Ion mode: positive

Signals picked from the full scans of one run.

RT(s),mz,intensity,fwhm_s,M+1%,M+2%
584,953.412,2.8e1,7,-,-
585,1191.036,2.4e1,4,-,-
585,1191.767,2.1e1,9,-,-
585,130.011,2.0e1,7,-,-
585,944.611,1.8e1,8,-,-
586,111.522,1.8e1,12,-,-
586,169.976,1.5e1,5,-,-
586,944.431,1.7e1,8,-,-
588,112.964,1.6e1,6,-,-
589,183.080,6.2e1,12,-,-
590,944.637,1.7e1,3,-,-
590,128.954,4.3e1,21,-,-
591,1191.279,3.0e1,14,-,-
591,1179.772,2.9e1,6,-,-
592,1179.013,3.7e1,6,88,-
592,943.406,2.3e1,8,-,-
592,111.987,1.7e1,4,-,-
592,944.206,1.5e1,5,-,-
592,947.028,1.5e1,5,-,-
592,947.828,1.7e1,5,-,-
592,953.830,1.6e1,5,-,-
593,1192.023,1.6e1,5,-,-
593,953.403,3.3e1,3,-,-
593,1191.532,2.3e1,5,-,-
593,1191.786,1.8e1,4,-,-
594,1179.279,3.7e1,11,-,-
594,1191.255,2.2e1,5,-,-
595,141.965,4.2e1,4,-,-
595,158.005,3.2e1,4,-,-
597,154.992,2.2e1,5,-,-
597,143.967,1.7e1,4,-,-
598,111.523,2.0e1,19,-,-
599,128.959,3.1e1,5,-,-
600,460.239,6.5e1,3,37,-
600,415.189,5.2e1,8,-,-
600,446.223,3.7e1,5,-,-
601,141.967,3.9e1,4,-,-
601,437.166,1.8e1,4,-,-
602,416.189,1.8e1,6,-,-
602,184.988,1.8e1,5,-,-
602,461.246,2.2e1,4,-,-
605,130.968,3.9e1,4,10,-
605,115.969,2.6e1,24,-,-
605,130.971,3.6e1,9,-,-
605,139.990,2.9e1,7,-,-
606,186.961,3.2e1,3,-,-
606,141.961,3.6e1,17,-,-
607,460.243,3.4e1,5,-,-
608,360.295,5.1e1,4,30,-
608,110.022,2.7e1,43,-,-
608,130.013,2.3e1,7,-,-
608,154.988,1.7e1,4,-,-
609,128.957,4.1e1,8,-,-
610,415.190,5.3e1,5,-,-
610,100.513,2.6e1,25,-,-
611,338.220,2.9e1,5,-,-
611,158.002,2.3e1,4,-,-
612,346.281,7.7e1,9,-,-
612,111.989,1.6e1,12,-,-
613,368.124,5.1e1,6,-,-
614,701.298,8.6e1,12,-,-
614,705.281,6.9e1,4,60,-
614,677.318,6.9e1,14,-,-
614,366.126,6.2e1,14,41,-
614,704.282,4.9e1,4,62,-
614,515.285,4.4e1,11,-,-
614,733.242,4.1e1,6,-,-
614,243.207,3.3e1,5,-,-
614,184.982,2.1e1,8,-,-
614,633.253,1.7e1,4,-,-
614,678.335,2.6e1,3,-,-
614,516.277,2.4e1,4,-,-
615,186.955,2.5e1,4,-,-
615,369.125,1.7e1,5,-,-
616,135.119,4.3e1,8,-,-
616,661.325,2.5e1,6,-,-
616,569.202,2.3e1,6,-,-
617,143.959,1.6e1,5,-,-
617,705.270,4.7e1,3,-,-
618,390.300,8.7e1,13,-,-
618,376.291,3.1e1,3,-,-
618,568.201,2.2e1,7,-,-
618,262.216,2.0e1,4,-,-
618,390.295,8.7e1,5,-,-
619,115.965,1.8e1,4,-,-
620,158.004,2.6e1,5,-,-
620,479.262,1.5e1,5,-,-
621,337.218,6.4e1,4,-,-
621,498.277,5.1e1,4,-,-
621,130.973,3.6e1,4,-,-
621,115.969,2.0e1,4,-,-
622,360.290,3.1e1,4,-,-
622,341.250,2.8e1,5,-,-
622,1032.443,3.7e1,7,51,-
622,376.283,3.2e1,5,-,-
622,135.117,2.4e1,9,-,-
623,128.953,2.9e1,19,-,-
623,498.271,5.7e1,6,-,-
623,705.767,2.7e1,5,-,-
623,369.125,1.5e1,4,-,-
624,617.200,1.9e1,5,-,-
624,732.238,3.6e1,9,-,-
624,158.003,3.3e1,16,-,-
624,151.101,1.8e1,7,-,-
624,1209.797,1.7e1,5,-,-
625,492.242,5.2e1,8,-,-
625,130.971,2.7e1,6,-,-
625,425.260,2.0e1,5,-,-
625,701.283,8.4e1,4,-,-
625,571.206,3.3e1,4,-,-
625,452.214,3.2e1,8,-,-
625,705.778,2.6e1,3,-,-
625,1375.599,2.2e1,2,-,-
625,1209.527,2.0e1,3,-,-
626,731.233,7.7e1,6,-,-
626,704.266,4.1e1,3,-,-
626,366.630,2.2e1,7,-,-
626,478.252,2.1e1,7,-,-
626,376.286,1.7e1,4,-,-
627,130.012,2.1e1,9,-,-
630,695.347,7.4e1,4,-,-
630,1032.419,2.5e1,4,-,-
630,426.256,2.3e1,3,-,-
630,243.202,2.0e1,3,-,-
630,111.985,1.5e1,6,-,-
631,701.289,6.5e1,6,-,-
631,1209.783,1.7e1,9,-,-
631,143.961,1.9e1,9,-,-
632,261.215,6.0e1,5,-,-
632,595.249,5.5e1,15,33,-
633,412.180,1.6e1,4,-,-
633,130.971,3.0e1,20,-,-
634,521.241,7.2e1,5,-,-
635,596.257,1.8e1,3,-,-
635,706.267,1.5e1,5,-,-
635,617.211,3.9e1,13,-,-
636,452.215,2.8e1,8,-,-
636,468.286,2.5e1,6,-,-
636,492.240,5.2e1,8,-,-
637,115.970,1.6e1,8,-,-
638,158.961,7.4e1,21,-,-
638,141.965,3.5e1,6,-,-
640,111.524,1.8e1,18,-,-
640,367.627,2.0e1,7,-,-
641,367.133,4.8e1,4,-,-
641,368.136,2.2e1,4,-,-
641,354.254,7.9e1,6,-,-
641,261.209,5.5e1,5,-,-
641,701.302,4.7e1,5,-,-
641,732.244,2.9e1,4,-,-
641,569.203,1.5e1,3,-,-
642,261.214,5.6e1,3,-,-
642,139.987,2.9e1,6,-,-
642,696.351,2.7e1,5,-,-
642,366.126,1.7e1,2,-,-
643,577.236,2.8e1,15,-,-
643,143.966,2.1e1,6,-,-
644,128.954,3.3e1,7,-,-
644,115.969,1.6e1,4,-,-
645,157.997,2.1e1,4,-,-
645,159.972,1.5e1,3,-,-
646,141.960,3.5e1,3,-,-
647,111.985,2.0e1,4,-,-
647,182.969,1.8e1,12,-,-
648,492.235,3.8e1,6,-,-
648,139.991,3.5e1,10,-,-
648,158.003,2.7e1,7,-,-
649,113.967,4.9e1,17,-,-
649,143.962,2.4e1,4,-,-
650,184.983,2.3e1,13,-,-
650,130.012,2.3e1,3,-,-
650,1046.454,1.5e1,5,60,-
651,115.967,2.2e1,8,-,-
652,143.958,2.1e1,6,-,-
653,141.959,3.1e1,3,-,-
654,110.021,3.1e1,40,-,-
654,520.238,4.7e1,3,46,-
654,157.999,2.6e1,7,-,-
655,128.954,3.0e1,15,-,-
656,130.970,2.6e1,3,-,-
656,143.963,1.9e1,6,-,-
657,113.023,1.5e1,5,-,-
658,278.209,7.4e1,14,-,-
658,1016.438,4.5e1,9,-,-
658,577.231,3.3e1,4,-,-
659,1016.454,4.1e1,12,-,-
659,139.988,3.5e1,16,-,-
660,111.522,2.3e1,6,-,-
660,113.017,1.6e1,8,-,-
660,115.966,1.6e1,3,-,-
660,143.957,1.7e1,3,-,-
661,111.985,1.6e1,11,-,-
661,100.514,2.7e1,32,-,-
662,701.326,3.7e1,7,-,-
662,577.240,2.6e1,2,-,-
662,461.167,1.5e1,3,-,-
662,278.214,6.8e1,6,-,-
663,1009.411,4.4e1,4,-,-
663,307.176,1.8e1,6,-,-
663,241.191,1.8e1,4,-,-
664,560.132,1.6e1,5,-,-
664,488.219,3.5e1,12,-,-
665,141.963,3.3e1,5,-,-
665,143.962,2.1e1,4,-,-
665,558.133,4.5e1,10,-,-
665,696.369,1.7e1,3,-,-
666,186.961,2.7e1,5,-,-
668,500.246,5.1e1,12,-,-
668,1009.423,4.2e1,4,46,-
668,113.968,3.3e1,10,-,-
668,494.293,2.7e1,9,-,-
668,534.173,1.9e1,3,-,-
669,335.237,2.8e1,4,-,-
669,392.163,1.9e1,4,-,-
669,410.171,1.8e1,4,-,-
669,955.503,3.3e1,7,-,-
669,130.007,1.5e1,3,-,-
670,111.523,2.1e1,20,-,-
671,701.312,3.9e1,11,-,-
671,158.002,2.0e1,8,-,-
671,469.086,1.7e1,8,-,-
671,355.262,1.6e1,3,-,-
671,506.221,4.5e1,4,-,-
671,997.530,3.4e1,4,-,-
671,619.216,2.9e1,11,-,-
671,1025.497,2.4e1,2,-,-
671,130.970,2.2e1,15,-,-
672,997.551,3.4e1,5,-,-
672,1039.570,3.0e1,4,-,-
672,562.239,2.6e1,3,-,-
672,128.953,2.1e1,7,-,-
672,452.214,8.5e1,12,-,-
672,548.256,1.8e1,4,-,-
672,535.163,1.7e1,5,-,-
672,366.353,1.5e1,8,-,-
672,130.012,1.5e1,5,-,-
672,278.606,1.5e1,4,-,-
673,601.228,4.8e1,3,-,-
673,287.622,2.4e1,7,-,-
673,642.205,2.0e1,5,-,-
673,1352.255,1.9e1,5,-,-
673,139.992,2.7e1,5,-,-
674,633.163,5.7e1,3,-,-
674,561.227,5.7e1,4,-,-
674,596.264,4.0e1,4,-,-
674,240.087,2.4e1,4,-,-
674,1014.712,2.2e1,8,-,-
674,560.153,2.0e1,5,-,-
674,467.082,2.3e1,4,-,-
675,561.232,6.6e1,10,-,-
675,1352.615,2.8e1,7,-,-
675,288.615,2.3e1,6,-,-
675,335.143,2.0e1,5,-,-
675,635.154,7.5e1,12,-,-
675,581.237,3.8e1,6,-,-
676,546.317,5.2e1,5,-,-
676,546.742,2.2e1,4,-,-
676,338.259,4.3e1,11,-,-
676,158.004,2.8e1,5,-,-
676,240.095,2.3e1,3,-,-
677,553.241,2.8e1,4,-,-
677,184.982,1.8e1,9,-,-
677,335.244,5.7e1,4,-,-
677,1057.546,2.7e1,2,-,-
677,511.220,2.7e1,5,-,-
678,354.255,7.2e1,11,-,-
678,524.269,4.5e1,4,-,-
678,338.264,4.3e1,7,-,-
678,539.256,3.5e1,5,-,-
678,498.275,3.4e1,7,-,-
678,139.992,2.8e1,4,-,-
678,617.181,1.9e1,6,-,-
678,992.522,3.0e1,7,-,-
678,997.529,2.7e1,5,-,-
679,100.512,3.3e1,10,-,-
679,701.320,2.8e1,8,-,-
679,547.330,1.9e1,3,-,-
679,440.248,1.7e1,4,-,-
679,638.143,1.6e1,5,-,-
679,412.192,3.7e1,7,-,-
679,571.200,1.9e1,6,-,-
680,532.314,6.8e1,13,-,-
681,633.154,5.8e1,10,-,-
681,412.183,4.9e1,4,-,-
681,113.970,3.2e1,6,-,-
681,130.976,1.9e1,5,-,-
681,453.217,1.8e1,4,-,-
681,622.206,1.6e1,4,-,-
682,601.223,5.3e1,11,-,-
682,130.969,2.3e1,14,-,-
682,543.281,3.8e1,7,-,-
682,143.964,1.6e1,5,-,-
683,527.203,4.7e1,4,-,-
683,128.954,3.0e1,7,-,-
683,530.226,2.8e1,4,-,-
683,275.191,3.5e1,4,-,-
684,581.241,4.2e1,8,-,-
684,982.453,3.3e1,8,64,-
684,243.207,2.0e1,4,-,-
684,528.220,1.8e1,6,-,-
684,515.293,1.8e1,5,-,-
685,984.478,7.1e1,4,-,-
685,500.244,3.6e1,7,-,-
685,561.346,2.6e1,4,-,-
685,392.160,2.2e1,11,-,-
685,115.968,1.9e1,17,-,-
685,577.182,2.3e1,9,-,-
686,500.233,4.1e1,8,30,-
686,511.217,3.0e1,4,-,-
686,1051.521,6.6e1,7,-,-
686,533.312,2.5e1,4,-,-
686,547.337,1.8e1,3,-,-
686,469.092,1.7e1,5,-,-
687,488.210,4.3e1,4,-,-
687,1028.473,2.6e1,6,-,-
687,158.003,2.2e1,8,-,-
687,1027.484,1.6e1,4,-,-
687,1026.496,3.1e1,5,-,-
687,521.540,2.3e1,4,-,-
687,1024.476,2.2e1,5,-,-
687,288.616,1.8e1,5,-,-
687,1048.444,1.5e1,4,-,-
688,452.211,6.5e1,3,-,-
688,633.166,2.0e1,4,-,-
689,530.212,3.2e1,5,-,-
689,111.525,2.5e1,6,-,-
689,287.619,2.1e1,5,-,-
689,143.959,1.7e1,5,-,-
689,139.990,3.2e1,12,-,-
689,560.136,2.6e1,9,-,-
690,1013.438,2.6e1,10,-,-
691,1057.537,3.7e1,7,-,-
691,558.130,1.7e1,5,-,-
692,528.214,2.6e1,5,-,-
692,571.192,2.6e1,3,-,-
692,413.183,1.8e1,3,-,-
692,1056.528,4.3e1,5,-,-
692,431.168,3.0e1,5,-,-
692,334.234,2.9e1,12,-,-
693,992.526,5.8e1,5,-,-
693,561.335,4.3e1,7,-,-
693,993.506,3.8e1,4,-,-
693,1075.396,2.2e1,4,-,-
693,490.235,2.1e1,6,-,-
693,1012.437,1.9e1,8,-,-
693,543.741,1.9e1,5,-,-
693,243.202,3.1e1,4,-,-
693,1078.414,2.0e1,7,-,-
693,1074.421,1.5e1,2,-,-
694,511.225,5.0e1,5,-,-
694,553.241,3.2e1,6,-,-
694,110.023,3.0e1,50,-,-
695,530.211,3.0e1,3,-,-
695,112.518,1.6e1,5,-,-
695,355.253,3.1e1,4,-,-
696,412.183,3.4e1,8,-,-
696,515.284,3.1e1,4,-,-
696,130.972,1.8e1,3,-,-
696,115.970,1.7e1,5,-,-
697,542.284,6.6e1,6,-,-
697,545.216,1.8e1,4,-,-
697,288.615,1.6e1,5,-,-
697,569.197,3.1e1,12,-,-
698,619.226,6.3e1,9,-,-
698,128.953,2.1e1,15,-,-
698,651.176,2.1e1,4,-,-
700,141.963,3.8e1,5,-,-
700,128.958,2.2e1,5,-,-
700,580.244,4.9e1,6,-,-
700,115.967,2.0e1,10,-,-
701,580.255,4.5e1,6,-,-
701,533.317,3.5e1,3,-,-
703,111.523,2.4e1,13,-,-
703,583.370,1.5e1,5,-,-
704,974.430,1.5e1,5,-,-
705,579.251,8.2e1,5,-,-
705,454.260,3.7e1,7,-,-
705,1102.955,2.9e1,9,-,-
706,619.240,6.3e1,14,-,-
706,1103.204,2.9e1,6,-,-
706,653.170,2.1e1,4,-,-
706,1104.230,1.9e1,5,-,-
707,1103.458,3.5e1,8,48,-
707,1103.949,2.3e1,7,74,-
707,1102.464,2.5e1,3,-,-
708,507.245,4.7e1,8,-,-
708,497.310,4.4e1,10,-,-
708,113.968,3.4e1,24,-,-
708,100.511,3.1e1,4,-,-
708,111.526,2.7e1,5,-,-
708,130.967,1.9e1,7,-,-
709,1102.707,3.3e1,8,81,-
710,154.989,2.1e1,4,-,-
710,128.955,1.8e1,5,-,-
711,336.244,5.0e1,8,-,-
711,489.113,1.8e1,3,-,-
711,261.215,3.7e1,5,-,-
712,113.020,1.8e1,18,-,-
712,471.219,3.2e1,6,-,-
712,158.008,2.1e1,4,-,-
